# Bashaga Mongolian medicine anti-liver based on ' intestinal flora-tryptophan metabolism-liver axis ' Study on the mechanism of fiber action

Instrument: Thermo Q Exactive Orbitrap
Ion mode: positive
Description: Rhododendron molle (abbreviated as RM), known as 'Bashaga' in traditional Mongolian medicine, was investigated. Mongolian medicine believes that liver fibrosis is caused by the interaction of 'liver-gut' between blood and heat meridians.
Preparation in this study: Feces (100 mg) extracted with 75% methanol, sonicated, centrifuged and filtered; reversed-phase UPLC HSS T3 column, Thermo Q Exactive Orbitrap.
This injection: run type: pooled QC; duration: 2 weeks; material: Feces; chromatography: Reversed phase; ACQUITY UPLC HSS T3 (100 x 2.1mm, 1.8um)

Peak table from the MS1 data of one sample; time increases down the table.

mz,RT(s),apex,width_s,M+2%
335.1237,164,2.2e5,15,-
230.0484,166,2.1e6,8,-
324.2171,166,2.0e6,8,-
146.1178,166,1.7e6,11,-
158.0273,166,1.6e6,6,-
223.1080,166,1.5e6,19,-
237.1235,166,1.4e6,34,-
171.9932,166,1.3e6,63,-
304.1870,166,1.3e6,9,-
319.1516,166,1.2e6,6,-
172.5202,166,1.2e6,6,-
253.1185,166,1.1e6,25,-
281.1861,166,1.0e6,13,-
313.1396,166,1.0e6,11,-
248.1397,166,9.0e5,9,-
286.1765,166,8.9e5,13,-
374.2290,166,8.0e5,9,-
264.1596,166,7.2e5,13,-
381.2276,166,6.9e5,11,-
327.1918,166,6.5e5,23,-
207.0767,166,6.5e5,6,-
330.2024,166,6.1e5,15,-
235.1443,166,6.1e5,23,-
191.0705,166,5.9e5,6,-
172.9566,166,5.8e5,61,-
357.2134,166,5.5e5,15,-
178.9910,166,5.5e5,78,-
287.0698,166,5.4e5,8,-
155.9908,166,5.4e5,65,-
222.1491,166,4.9e5,11,-
125.9866,166,4.9e5,59,-
291.1341,166,4.8e5,17,-
250.1437,166,4.8e5,15,-
294.1451,166,4.6e5,31,-
340.1869,166,4.5e5,34,-
183.1020,166,4.4e5,17,-
324.1556,166,4.2e5,21,-
280.1294,166,4.0e5,21,-
351.1917,166,3.8e5,28,-
358.1973,166,3.6e5,21,-
296.1499,166,3.6e5,9,-
277.1550,166,3.3e5,23,-
363.1913,166,2.8e5,13,-
319.1655,168,2.1e6,13,-
146.0603,168,1.9e6,11,-
305.1709,168,1.4e6,13,-
198.1128,168,1.4e6,23,-
328.2232,168,1.2e6,13,-
245.1611,168,1.0e6,6,-
159.0919,168,5.8e5,6,-
305.1499,168,5.7e5,28,-
255.1451,168,5.7e5,6,-
288.1808,168,5.2e5,6,-
328.1866,168,4.2e5,17,-
132.0811,168,3.9e5,11,-
183.9890,168,3.3e5,55,-
307.1655,168,3.3e5,28,-
368.2181,168,2.9e5,21,-
227.1757,168,2.9e5,15,-
170.0604,168,2.7e5,11,-
454.2336,168,2.4e5,11,-
396.2133,168,2.3e5,19,-
250.1076,168,2.0e5,9,-
297.1811,170,2.3e6,11,-
335.1604,170,1.6e6,11,-
248.1494,170,1.5e6,9,-
249.1235,170,1.2e6,13,-
115.0758,170,6.5e5,9,-
303.1344,170,4.0e5,23,-
338.2075,170,3.5e5,25,-
337.1399,170,3.4e5,28,-
280.0817,170,3.4e5,9,-
167.9988,170,3.3e5,46,-
296.1861,170,2.8e5,11,-
211.1160,170,1.9e5,9,-
190.1341,172,1.7e6,9,-
220.1546,172,1.5e6,13,-
321.1812,172,8.1e5,15,-
393.1522,172,8.0e5,11,-
134.0967,172,7.5e5,13,-
273.1811,172,5.1e5,9,-
278.1140,172,4.7e5,11,-
318.2026,172,3.9e5,11,-
188.1648,172,3.1e5,9,-
287.1394,172,2.7e5,17,-
340.2122,172,2.5e5,15,-
306.1452,172,2.3e5,17,-
495.2973,174,1.4e6,9,-
266.1754,174,6.5e5,13,-
259.1444,174,2.9e5,11,-
155.1068,174,2.1e5,11,-
286.1440,177,2.3e6,9,-
377.1459,177,2.1e6,8,-
349.1762,177,2.0e6,11,-
330.1199,177,1.7e6,9,-
249.1600,177,1.4e6,15,-
285.1237,177,1.4e6,11,-
247.1079,177,1.2e6,9,-
110.5222,177,1.2e6,11,-
228.1135,177,1.1e6,8,-
161.1076,177,8.7e5,11,-
321.1447,177,5.8e5,21,-
334.1763,177,5.7e5,23,-
277.1186,177,4.9e5,19,-
261.0867,177,3.9e5,8,-
394.1973,177,3.7e5,23,-
191.1181,177,3.3e5,15,-
225.1601,177,2.5e5,13,-
199.1808,177,2.3e5,15,-
361.1759,177,2.0e5,15,-
391.1867,179,1.4e6,8,-
315.1668,179,1.3e6,8,-
333.1812,179,1.2e6,13,-
330.2389,179,1.1e6,8,-
251.1754,179,9.7e5,13,-
211.1080,179,9.6e5,11,-
229.0974,179,8.5e5,8,-
262.1189,179,8.5e5,11,-
349.0122,179,8.3e5,8,-
485.2282,179,8.3e5,8,-
302.1502,179,7.9e5,8,-
247.1443,179,7.1e5,11,-
304.1658,179,6.5e5,6,-
342.2390,179,5.7e5,8,-
308.1859,179,5.6e5,11,-
313.1624,179,5.6e5,11,-
498.2813,179,5.4e5,13,-
274.2015,179,5.2e5,13,-
261.1233,179,5.0e5,23,-
211.1695,179,4.6e5,15,-
366.2026,179,4.6e5,17,-
236.1647,179,4.5e5,15,-
311.1967,179,4.2e5,21,-
333.1448,179,4.1e5,21,-
322.1764,179,4.0e5,38,-
335.1968,179,3.7e5,11,-
407.2012,179,3.5e5,11,-
320.1861,179,3.4e5,19,-
317.1502,179,3.1e5,13,-
308.2434,179,3.1e5,8,-
337.1871,179,2.9e5,13,-
225.0759,179,2.6e5,30,-
345.1447,179,2.6e5,11,-
194.1179,181,1.9e6,11,-
248.1395,181,1.8e6,8,-
307.9855,181,1.7e6,8,-
114.0918,181,1.7e6,11,-
158.0967,181,1.5e6,8,-
438.2388,181,1.3e6,6,-
244.0970,181,1.2e6,6,-
429.2965,181,1.2e6,21,-
344.0332,181,1.2e6,8,-
461.2283,181,1.1e6,11,-
214.0864,181,1.0e6,8,-
161.0474,181,9.7e5,8,-
308.1318,181,9.3e5,8,-
332.2181,181,9.3e5,17,-
148.0395,181,8.7e5,8,-
359.2290,181,8.4e5,11,-
173.5395,181,8.3e5,8,-
288.1708,181,8.0e5,11,-
343.0254,181,7.2e5,8,-
355.2230,181,6.6e5,13,-
211.1442,181,6.4e5,11,-
311.1471,181,6.4e5,25,-
289.1184,181,6.3e5,11,-
268.1660,181,6.1e5,17,-
234.1336,181,6.1e5,11,-
323.1966,181,6.0e5,15,-
373.2447,181,6.0e5,8,-
283.2017,181,5.8e5,17,-
301.0854,181,4.9e5,15,-
193.1591,181,3.0e5,17,-
294.1703,181,2.9e5,17,-
360.1919,181,2.5e5,11,-
480.2706,181,2.4e5,15,-
345.0983,181,2.3e5,11,-
222.0763,183,1.2e6,10,-
207.1383,183,1.2e6,13,-
285.1809,183,8.6e5,8,-
239.1027,183,8.2e5,13,-
316.2229,183,7.7e5,17,-
342.2025,183,6.2e5,11,-
243.1587,183,5.5e5,15,-
189.1277,183,4.3e5,55,-
459.2125,183,3.9e5,13,-
273.1600,183,3.2e5,8,-
439.1866,185,2.0e6,10,-
225.1487,185,1.5e6,13,-
382.1313,185,7.0e5,8,-
381.1911,185,5.3e5,10,-
195.9938,185,4.4e5,61,-
289.1551,185,4.2e5,23,-
111.9849,185,3.5e5,76,-
333.1335,187,1.8e6,10,-
344.2545,187,1.3e6,8,-
243.1231,187,1.2e6,17,-
274.1075,187,1.1e6,8,-
313.1184,187,1.0e6,6,-
283.1155,187,8.8e5,10,-
336.1918,187,7.7e5,17,-
178.0502,187,7.0e5,10,-
297.1126,187,6.4e5,10,-
375.1918,187,5.2e5,23,-
271.1543,187,4.5e5,34,-
380.2182,187,4.5e5,25,-
166.9910,187,3.8e5,66,-
234.1490,187,3.8e5,10,-
262.1552,187,3.5e5,8,-
176.0709,187,3.3e5,8,-
230.1391,187,3.2e5,17,-
347.1969,187,3.2e5,10,-
338.1963,187,2.9e5,21,-
308.2223,187,2.9e5,8,-
167.9822,187,2.8e5,23,-
364.2222,187,2.4e5,10,-
102.5361,187,2.1e5,17,-
177.1278,189,2.4e6,8,-
267.1206,189,2.2e6,10,-
411.2857,189,1.9e6,19,-
251.1644,189,1.8e6,17,-
181.1226,189,1.7e6,10,-
149.1328,189,1.3e6,10,-
131.0858,189,1.1e6,25,-
109.0229,189,1.1e6,42,-
197.0812,189,9.8e5,8,-
269.1371,189,8.9e5,13,-
282.1338,189,7.6e5,10,-
318.1815,189,6.9e5,10,-
482.2867,189,6.2e5,23,-
254.0485,189,5.7e5,8,-
173.1329,189,5.6e5,19,-
392.2183,189,5.6e5,13,-
363.1553,189,5.4e5,8,-
255.2110,189,5.0e5,29,-
107.0861,189,4.4e5,15,-
109.1017,189,4.3e5,51,-
268.1547,189,4.2e5,17,-
284.2221,189,3.8e5,8,-
376.2232,189,3.7e5,10,-
150.0270,189,3.5e5,29,-
125.0601,189,3.1e5,21,-
350.2075,189,2.7e5,23,-
368.2431,189,2.6e5,21,-
115.0547,189,2.5e5,17,-
152.9952,191,1.3e6,65,-
475.3390,191,1.2e6,8,-
150.0586,191,1.1e6,10,-
149.0964,191,9.6e5,25,-
487.3500,191,5.3e5,8,-
567.4317,191,4.1e5,8,-
185.1175,191,3.1e5,21,-
173.0965,191,2.7e5,8,-
129.0703,191,2.3e5,17,-
169.1226,191,2.1e5,19,-
183.0808,191,2.0e5,36,-
484.3024,193,2.4e6,11,-
462.2888,193,2.3e6,8,-
437.1706,193,2.1e6,8,-
413.3018,193,1.8e6,15,-
577.3349,193,1.6e6,8,-
147.1171,193,1.4e6,15,-
252.1597,193,1.2e6,10,-
225.1236,193,1.2e6,8,-
385.2204,193,1.1e6,15,-
466.2918,193,1.1e6,15,-
378.2392,193,1.0e6,8,-
250.1805,193,9.5e5,13,-
167.1069,193,7.2e5,25,-
181.0861,193,5.6e5,49,-
256.1183,193,5.6e5,13,-
358.2702,193,5.4e5,8,-
409.2707,193,4.8e5,34,-
304.1910,193,4.5e5,15,-
405.2255,193,3.9e5,8,-
667.2979,193,3.3e5,11,-
239.1280,193,3.2e5,25,-
312.1807,193,2.4e5,15,-
338.0689,196,2.1e6,6,-
164.5230,196,1.8e6,8,-
287.0117,196,1.4e6,8,-
207.1019,196,1.4e6,11,-
202.1230,196,1.3e6,8,-
286.2380,196,1.0e6,6,-
151.1121,196,8.4e5,17,-
169.0763,196,8.0e5,11,-
189.0913,196,7.8e5,11,-
324.0896,196,7.5e5,13,-
175.1120,196,6.8e5,32,-
223.1332,196,6.6e5,29,-
208.0972,196,6.6e5,13,-
363.2171,196,6.2e5,40,-
401.1601,196,5.6e5,17,-
283.1544,196,5.3e5,15,-
459.3438,196,5.1e5,15,-
165.1277,196,4.6e5,13,-
132.0447,196,4.2e5,13,-
241.1071,196,2.9e5,34,-
201.1277,196,2.8e5,8,-
429.2470,196,2.8e5,19,-
221.0812,196,2.6e5,17,-
329.1031,196,2.2e5,15,-
225.1126,198,2.4e6,11,-
165.0913,198,1.2e6,11,-
379.3062,198,1.1e6,11,-
209.1539,198,9.9e5,13,-
177.1641,198,9.8e5,15,-
470.2652,198,9.8e5,8,-
161.0964,198,9.8e5,11,-
137.0964,198,9.2e5,13,-
611.3440,198,8.9e5,8,-
315.1231,198,8.8e5,8,-
227.1644,198,6.7e5,13,-
260.2224,198,6.2e5,8,-
401.2877,198,6.2e5,11,-
297.1692,198,5.6e5,38,-
265.1912,198,5.0e5,15,-
163.1484,198,4.8e5,19,-
117.0703,198,4.5e5,17,-
223.0969,198,4.4e5,17,-
155.0705,198,4.2e5,19,-
433.3298,198,4.1e5,53,-
191.1433,198,3.9e5,42,-
205.1226,198,3.7e5,45,-
195.1748,198,3.5e5,11,-
337.1634,198,3.4e5,23,-
195.1019,198,3.4e5,47,-
291.1706,198,3.3e5,36,-
191.0706,198,3.2e5,11,-
216.2326,198,3.2e5,8,-
159.1171,200,2.3e6,8,-
349.2377,200,2.3e6,30,-
651.3031,200,1.9e6,8,-
221.1539,200,1.7e6,36,-
394.2802,200,1.5e6,8,-
119.0860,200,1.4e6,19,-
187.1485,200,1.2e6,13,-
205.1591,200,1.1e6,10,-
255.1594,200,1.1e6,19,-
145.1015,200,1.1e6,32,-
231.1382,200,9.3e5,21,-
303.1707,200,8.5e5,17,-
265.1438,200,7.3e5,19,-
341.1025,200,6.8e5,15,-
532.2691,200,6.4e5,17,-
116.1075,200,5.9e5,11,-
673.2856,200,5.9e5,15,-
175.1484,200,5.4e5,45,-
330.2642,200,5.3e5,23,-
290.1754,200,4.3e5,15,-
193.0499,200,4.3e5,8,-
293.1861,200,3.9e5,47,-
185.1328,200,3.6e5,32,-
193.1591,200,3.4e5,32,-
280.1910,200,3.2e5,27,-
394.2594,200,2.6e5,21,-
213.1124,200,2.3e5,15,-
111.0810,200,1.8e5,19,-
218.2117,202,2.3e6,6,-
450.2967,202,2.0e6,13,-
241.1800,202,1.0e6,11,-
390.2854,202,9.3e5,13,-
219.0655,202,8.6e5,11,-
346.2592,202,7.9e5,13,-
175.0757,202,7.4e5,11,-
446.2945,202,6.8e5,11,-
161.1328,202,6.6e5,21,-
158.1906,202,6.5e5,15,-
374.2440,202,5.8e5,11,-
285.1125,202,5.1e5,8,-
138.9955,204,4.7e5,45,-
226.1076,206,1.9e6,8,-
150.0916,206,1.2e6,8,-
349.2587,206,9.9e5,13,-
149.0600,206,9.6e5,11,-
253.1437,206,9.3e5,29,-
345.2428,206,9.0e5,11,-
335.1856,206,8.0e5,8,-
207.0655,206,7.5e5,19,-
365.1958,206,6.6e5,30,-
135.0807,206,6.5e5,45,-
273.1684,206,6.4e5,13,-
496.3047,206,6.0e5,8,-
625.3598,206,4.7e5,8,-
344.2799,206,4.6e5,15,-
347.1859,206,4.5e5,21,-
257.1750,206,3.9e5,21,-
345.2277,206,3.8e5,34,-
363.2381,206,3.3e5,13,-
373.2585,206,2.4e5,27,-
385.0373,208,1.7e6,8,-
197.0812,208,1.6e6,6,-
439.3174,208,1.5e6,11,-
426.0639,208,1.4e6,8,-
229.1438,208,1.3e6,8,-
313.2376,208,1.2e6,15,-
134.0603,208,1.2e6,6,-
237.1487,208,1.1e6,36,-
383.2048,208,1.1e6,13,-
307.1906,208,1.0e6,32,-
